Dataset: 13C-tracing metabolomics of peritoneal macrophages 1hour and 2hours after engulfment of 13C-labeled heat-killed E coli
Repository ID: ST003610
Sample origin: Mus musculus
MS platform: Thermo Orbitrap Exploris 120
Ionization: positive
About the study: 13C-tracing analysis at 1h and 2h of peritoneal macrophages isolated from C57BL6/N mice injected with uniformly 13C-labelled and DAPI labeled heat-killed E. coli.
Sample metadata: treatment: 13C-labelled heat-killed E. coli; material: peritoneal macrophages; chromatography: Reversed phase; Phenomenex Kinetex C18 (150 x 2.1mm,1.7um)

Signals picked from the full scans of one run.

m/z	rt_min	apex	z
85.076	2.35	4.8e6	1
124.087	2.35	2.9e6	1
113.071	2.35	1.9e6	-
69.045	2.36	1.8e6	-
750.544	2.38	1.2e6	-
153.139	2.38	1.1e6	-
99.055	2.39	1.2e6	-
83.061	2.40	2.4e6	-
130.159	2.41	1.9e6	-
338.342	2.42	2.7e6	1
124.087	2.42	2.4e6	-
113.071	2.42	1.5e6	1
87.092	2.45	9.8e5	-
126.103	2.45	9.5e5	-
102.128	2.46	1.7e6	-
83.061	2.48	2.6e6	-
150.128	2.49	1.3e6	-
128.118	2.50	1.2e6	-
87.092	2.50	1.1e6	-
126.103	2.50	1.1e6	-
97.076	2.50	1.0e6	-
111.021	2.57	3.4e6	-
759.573	2.61	2.5e6	-
782.569	2.61	1.9e6	-
99.056	2.61	9.7e5	-
130.159	2.62	2.1e6	-
153.139	2.62	1.2e6	-
111.020	2.64	4.1e6	-
496.340	2.64	9.7e5	1
102.128	2.65	1.8e6	-
184.986	2.65	1.2e6	-
102.128	2.68	1.8e6	-
81.045	2.69	2.3e6	1
783.573	2.69	9.6e5	-
102.128	2.72	1.9e6	-
74.096	2.72	1.6e6	-
88.112	2.72	9.5e5	-
85.076	2.74	4.0e6	-
83.061	2.74	3.3e6	-
111.020	2.75	4.9e6	-
758.570	2.75	5.4e6	-
81.045	2.76	2.6e6	-
124.087	2.76	2.3e6	-
113.071	2.76	1.5e6	1
99.056	2.76	1.4e6	-
87.092	2.76	1.2e6	-
128.118	2.76	1.1e6	1
126.103	2.76	1.1e6	-
97.076	2.76	9.3e5	1
111.020	2.77	4.8e6	-
515.413	2.79	1.5e6	-
111.020	2.80	5.0e6	-
85.076	2.80	3.7e6	-
537.395	2.81	9.0e6	1
532.440	2.82	1.6e6	-
130.159	2.83	2.0e6	-
111.020	2.83	5.1e6	-
184.986	2.83	1.4e6	-
760.586	2.84	2.9e6	1
784.586	2.84	2.7e6	1
81.045	2.90	2.6e6	-
126.103	2.95	1.2e6	-
87.092	3.00	1.1e6	-
128.118	3.00	1.0e6	1
85.076	3.01	3.2e6	-
184.986	3.01	1.3e6	-
756.552	3.05	1.2e6	1
780.552	3.05	1.9e6	1
806.568	3.05	1.2e6	1
81.045	3.06	2.4e6	-
111.020	3.07	3.7e6	-
752.559	3.07	1.5e6	1
87.092	3.09	9.8e5	-
128.118	3.09	9.7e5	-
81.045	3.15	2.1e6	-
111.020	3.18	3.3e6	-
85.076	3.21	3.0e6	-
81.045	3.21	2.3e6	-
409.183	3.22	9.4e5	1
126.103	3.24	1.1e6	-
369.352	3.28	3.7e6	1
111.020	3.30	3.1e6	-
124.087	3.30	2.8e6	-
99.056	3.30	1.4e6	-
130.159	3.33	1.8e6	-
85.076	3.34	2.7e6	-
81.045	3.34	2.5e6	-
111.020	3.35	3.0e6	-
536.166	3.35	5.3e6	1
102.128	3.35	1.7e6	-
111.020	3.37	2.8e6	-
130.159	3.37	2.0e6	-
538.163	3.37	1.5e6	-
81.045	3.38	2.4e6	-
85.076	3.40	3.5e6	1
81.045	3.40	2.9e6	-
83.061	3.40	2.8e6	1
124.087	3.40	2.6e6	1
99.056	3.41	1.6e6	-
113.071	3.41	1.3e6	1
128.118	3.41	1.2e6	1
97.076	3.41	1.2e6	1
126.103	3.41	1.1e6	-
87.092	3.41	1.0e6	1
110.071	3.41	1.0e6	-
124.087	3.41	3.1e6	1
102.128	3.42	1.9e6	-
111.020	3.44	3.1e6	-
130.159	3.44	2.2e6	-
81.045	3.44	2.0e6	-
102.128	3.44	1.9e6	-
153.139	3.44	1.2e6	-
102.128	3.46	2.0e6	-
85.076	3.49	4.2e6	-
81.045	3.49	3.2e6	-
83.061	3.49	2.5e6	-
130.159	3.51	2.2e6	-
111.020	3.51	3.0e6	-
184.986	3.51	1.2e6	-
85.076	3.57	2.8e6	-
81.045	3.57	2.4e6	-
83.061	3.57	2.3e6	-
124.087	3.57	2.0e6	-
112.018	3.58	1.3e6	-
83.061	3.60	1.8e6	-
99.056	3.60	1.2e6	-
85.076	3.61	3.6e6	-
124.087	3.61	2.5e6	-
97.076	3.61	1.0e6	-
111.020	3.62	3.1e6	-
130.159	3.62	2.4e6	-
74.096	3.62	1.8e6	-
102.128	3.62	1.8e6	-
90.977	3.64	9.8e5	-
413.266	3.67	1.0e6	1
158.964	3.68	1.2e6	-
102.128	3.69	5.4e6	1
130.159	3.69	5.2e6	1
226.951	3.69	3.8e6	1
708.512	3.69	3.8e6	1
74.096	3.69	3.1e6	1
393.298	3.70	9.8e6	1
144.982	3.70	3.6e6	1
88.112	3.70	3.0e6	1
69.045	3.70	2.7e6	-
150.128	3.70	1.9e6	1
90.977	3.70	1.7e6	-
685.436	3.70	1.5e6	1
371.316	3.70	1.2e6	1
680.481	3.70	1.1e6	1
122.097	3.70	1.1e6	1
153.139	3.70	2.0e6	1
97.076	3.70	9.1e5	-
85.076	3.70	4.3e6	1
83.061	3.70	3.1e6	-
81.045	3.70	2.6e6	-
111.020	3.71	4.6e6	-
112.018	3.71	1.7e6	-
99.512	3.72	1.7e6	-
91.505	3.72	1.5e6	-
145.170	3.72	9.1e5	-
141.983	3.73	3.7e6	1
131.534	3.73	3.0e7	-
90.507	3.73	2.8e7	-
223.988	3.73	7.4e6	1
140.996	3.73	3.6e6	1
73.532	3.73	2.4e6	-
703.575	3.73	1.7e6	-
786.602	3.73	1.4e6	1
735.574	3.73	1.1e6	1
200.972	3.73	1.0e6	-
112.018	3.74	8.8e7	1
184.986	3.74	4.3e7	1
111.522	3.74	2.0e7	-
139.988	3.74	1.9e7	-
100.510	3.74	1.6e7	-
207.018	3.74	1.6e7	1
94.045	3.74	1.4e7	-
102.034	3.74	1.2e7	-
132.531	3.74	1.2e7	-
91.505	3.74	1.1e7	-
141.983	3.74	8.3e6	1
89.507	3.74	5.9e6	-
165.991	3.74	5.6e6	1
82.537	3.74	4.7e6	-
112.518	3.74	3.5e6	-
184.002	3.74	3.0e6	-
154.990	3.74	2.6e6	-
226.012	3.74	2.3e6	1
188.979	3.74	2.2e6	-
100.014	3.74	2.0e6	-
151.035	3.74	2.0e6	1
95.044	3.74	1.8e6	-
161.970	3.74	1.2e6	-
112.517	3.74	1.2e6	-
185.997	3.74	1.2e6	-
133.033	3.74	1.2e6	-
113.518	3.74	1.1e6	-
111.519	3.74	6.6e6	-
124.087	3.74	5.6e6	-
182.985	3.74	4.9e6	-
81.045	3.74	4.1e6	-
99.056	3.74	3.7e6	-
83.061	3.74	3.5e6	-
132.035	3.74	3.1e6	-
113.071	3.74	3.1e6	-
167.013	3.74	2.5e6	-
181.014	3.74	1.2e6	-
123.079	3.74	1.1e6	-
174.957	3.74	1.0e6	-
111.020	3.74	2.2e8	1
90.507	3.74	2.5e7	-
98.512	3.74	1.4e7	1
112.520	3.74	6.9e6	-
156.991	3.74	4.3e6	1
115.964	3.74	3.0e6	-
145.954	3.74	1.2e6	-
94.546	3.74	9.8e5	-
332.916	3.74	8.9e5	-
99.512	3.75	3.6e7	-
102.034	3.75	2.4e7	-
111.522	3.75	1.7e7	-
109.522	3.75	4.5e6	-
125.986	3.75	3.6e6	-
143.959	3.75	3.2e6	-
101.509	3.75	1.7e6	-
400.764	3.75	1.7e6	2
98.014	3.75	1.5e6	-
185.983	3.75	1.3e6	-
100.011	3.75	1.1e6	-
92.503	3.75	1.1e6	-
140.991	3.75	9.3e5	-
228.008	3.75	9.0e5	-
110.020	3.75	1.2e8	1
131.534	3.75	2.6e7	-
90.526	3.75	9.8e6	-
81.521	3.75	8.1e6	-
122.547	3.75	4.4e6	-
167.013	3.75	4.1e6	1
133.530	3.75	1.5e6	-
117.960	3.75	1.3e6	-
181.988	3.75	1.3e6	-
98.512	3.76	4.4e7	-
102.536	3.76	2.0e6	-
89.008	3.76	1.7e6	-
120.026	3.76	9.9e5	-
289.889	3.76	9.2e5	-
524.371	3.76	9.2e5	1
111.020	3.76	1.9e8	1
195.993	3.76	3.0e6	-
163.991	3.76	2.4e6	-
119.528	3.76	1.6e6	-
130.522	3.77	4.2e6	-
108.023	3.77	1.1e6	-
182.985	3.77	2.8e7	1
141.959	3.77	1.1e7	1
119.014	3.77	4.8e6	-
130.533	3.77	4.4e6	-
90.008	3.77	2.8e6	-
68.994	3.77	1.7e6	-
343.286	3.77	1.3e6	-
178.991	3.77	1.1e6	-
89.507	3.78	5.6e7	-
154.990	3.78	2.7e7	1
205.017	3.78	4.2e6	1
165.983	3.78	1.8e6	-
399.764	3.78	1.2e6	2
138.995	3.78	9.8e5	-
88.509	3.78	3.4e6	-
116.524	3.78	2.4e6	-
110.020	3.79	1.3e8	1
111.020	3.79	1.0e8	1
89.507	3.79	5.7e7	-
110.522	3.79	1.2e7	1
110.521	3.79	3.3e6	1
159.969	3.79	2.6e6	-
167.999	3.79	2.5e6	1
180.990	3.79	1.7e6	-
99.513	3.79	1.3e7	-
109.023	3.79	8.8e6	1
152.995	3.79	1.7e6	-
126.972	3.79	1.5e6	-
140.951	3.79	1.3e6	-
90.007	3.79	1.2e6	-
98.512	3.79	6.1e7	-
131.974	3.79	1.8e6	-
110.020	3.80	1.3e8	-
89.507	3.80	5.8e7	-
172.956	3.80	3.6e6	-
110.519	3.80	2.0e6	1
155.994	3.80	1.2e6	-
174.953	3.80	9.7e5	-
113.964	3.81	1.7e7	-
68.993	3.81	2.0e6	-
90.507	3.81	5.6e6	-
158.961	3.81	3.0e6	1
118.528	3.81	2.8e6	-
202.078	3.81	1.6e6	-
97.515	3.83	3.9e6	-
110.020	3.83	1.2e8	-
113.964	3.83	1.8e7	-
88.509	3.83	3.5e6	-
282.910	3.83	3.2e6	-
68.993	3.83	2.0e6	-
77.999	3.83	1.8e6	-
241.884	3.83	9.4e5	-
98.512	3.83	6.3e7	-
89.507	3.83	5.5e7	-
111.020	3.83	3.5e7	-
186.956	3.83	2.0e6	-
112.018	3.84	1.7e7	-
110.020	3.85	1.2e8	-
98.512	3.85	6.5e7	-
112.018	3.85	1.2e7	-
81.521	3.85	1.9e6	-
97.515	3.85	4.0e6	1
98.512	3.86	6.3e7	-
99.512	3.86	6.0e6	-
115.964	3.86	1.3e6	-
169.977	3.86	1.2e6	-
89.507	3.87	5.0e7	-
131.974	3.87	2.4e6	-
77.999	3.87	1.7e6	-
99.512	3.87	5.4e6	-
118.528	3.87	2.8e6	-
89.507	3.88	5.6e7	-
90.009	3.88	3.6e6	-
112.018	3.88	1.0e7	1
199.988	3.88	1.5e6	-
68.994	3.89	1.5e6	-
111.020	3.89	2.5e7	-
159.969	3.89	2.2e6	-
113.964	3.90	1.6e7	-
90.507	3.90	2.4e6	-
131.974	3.90	2.3e6	-
159.969	3.91	2.0e6	-
110.020	3.91	8.3e7	-
98.512	3.91	5.0e7	-
89.507	3.91	4.3e7	-
90.526	3.92	2.8e6	-
115.964	3.92	1.1e6	-
111.020	3.92	1.9e7	-
90.507	3.92	2.1e6	-
89.507	3.92	4.1e7	-
81.521	3.92	1.7e6	-
99.513	3.94	3.5e6	-
110.020	3.94	7.7e7	1
89.507	3.94	4.1e7	-
89.507	3.95	4.3e7	-
88.509	3.95	2.7e6	1
118.528	3.95	2.3e6	-
111.020	3.95	1.6e7	1
158.961	3.96	6.2e6	-
186.956	3.96	2.2e6	-
130.533	3.96	1.5e6	-
184.986	3.96	1.7e6	-
113.964	3.97	1.5e7	-
110.020	3.97	8.1e7	-
109.023	3.97	5.1e6	-
99.512	3.97	4.0e6	-
90.526	3.97	2.5e6	-
68.993	3.97	1.7e6	-
77.999	3.97	1.6e6	-
98.512	3.97	5.9e7	-
154.990	3.97	1.8e7	-
89.507	3.98	4.8e7	-
90.507	3.98	1.4e6	-
99.013	3.98	1.3e6	-
110.020	3.98	7.8e7	1
154.990	3.98	1.7e7	-
158.961	3.98	7.6e6	-
97.515	3.98	3.9e6	-
118.528	3.98	2.5e6	-
130.533	3.98	1.6e6	-
169.977	3.98	1.4e6	-
176.972	3.99	1.3e6	-
328.915	3.99	1.2e6	1
110.020	3.99	7.5e7	1
98.512	3.99	6.1e7	-
89.507	3.99	4.7e7	-
111.020	3.99	1.3e7	-
99.512	3.99	4.2e6	-
102.034	3.99	3.5e6	-
186.956	3.99	2.8e6	-
98.512	4.00	6.3e7	-
90.008	4.00	3.2e6	-
68.993	4.00	1.7e6	-
90.507	4.00	1.6e6	-
110.020	4.00	8.0e7	-
89.507	4.00	5.0e7	-
141.959	4.00	9.0e6	-
99.014	4.00	4.1e6	-
159.969	4.00	2.8e6	1
81.521	4.00	1.4e6	-
97.515	4.01	4.0e6	-
131.534	4.01	1.0e6	-
118.528	4.01	2.7e6	-
98.512	4.01	6.3e7	-
158.961	4.01	8.4e6	1
102.034	4.01	3.4e6	-
